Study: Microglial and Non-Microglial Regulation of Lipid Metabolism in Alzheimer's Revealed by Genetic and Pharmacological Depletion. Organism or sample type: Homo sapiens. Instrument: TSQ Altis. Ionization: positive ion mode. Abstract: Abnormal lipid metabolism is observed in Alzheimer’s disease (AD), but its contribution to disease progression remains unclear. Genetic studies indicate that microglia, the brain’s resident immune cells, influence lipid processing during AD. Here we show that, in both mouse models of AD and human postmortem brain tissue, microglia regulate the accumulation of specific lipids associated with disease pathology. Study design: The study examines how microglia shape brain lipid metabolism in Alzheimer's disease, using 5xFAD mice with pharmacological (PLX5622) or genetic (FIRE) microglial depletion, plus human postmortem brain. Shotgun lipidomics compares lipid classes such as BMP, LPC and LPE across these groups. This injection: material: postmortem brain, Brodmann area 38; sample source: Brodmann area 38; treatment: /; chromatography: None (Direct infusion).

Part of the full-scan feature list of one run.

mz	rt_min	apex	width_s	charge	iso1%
895.0	6.04	2.6e5	21	-	-
722.8	6.04	2.5e5	8	-	-
923.1	6.04	2.3e5	5	-	-
933.4	6.04	2.3e5	11	-	-
908.0	6.04	2.0e5	10	1	90
746.1	6.05	3.3e5	10	-	-
886.7	6.05	3.2e5	26	-	-
880.8	6.05	3.2e5	6	-	-
956.1	6.05	3.2e5	10	-	-
667.9	6.05	2.7e5	18	-	-
637.8	6.05	2.6e5	7	-	-
830.0	6.05	2.4e5	10	-	-
982.2	6.05	2.4e5	37	-	-
926.2	6.05	2.3e5	18	-	-
961.2	6.05	1.8e5	11	-	-
851.4	6.07	3.2e5	8	-	-
994.2	6.07	3.1e5	22	-	-
938.1	6.07	3.0e5	4	1	72
839.8	6.08	3.4e5	28	-	-
827.0	6.08	3.0e5	11	-	-
894.5	6.08	2.6e5	54	-	-
841.7	6.09	3.7e5	42	-	-
672.2	6.09	3.7e5	9	-	-
869.5	6.09	3.0e5	47	-	-
858.4	6.09	2.8e5	15	-	-
908.3	6.09	2.2e5	33	-	-
922.2	6.11	3.1e5	9	-	-
851.0	6.11	2.7e5	11	-	-
976.8	6.12	3.2e5	11	-	-
940.4	6.12	2.4e5	21	-	-
992.6	6.12	2.0e5	17	-	-
914.4	6.13	3.6e5	7	-	-
860.9	6.13	2.5e5	6	-	-
994.7	6.15	3.1e5	67	1	87
839.3	6.15	3.0e5	6	-	-
988.9	6.15	2.6e5	35	-	-
922.0	6.16	3.6e5	10	-	-
815.8	6.16	3.5e5	11	-	-
902.0	6.16	3.1e5	13	-	-
843.7	6.16	2.9e5	18	-	-
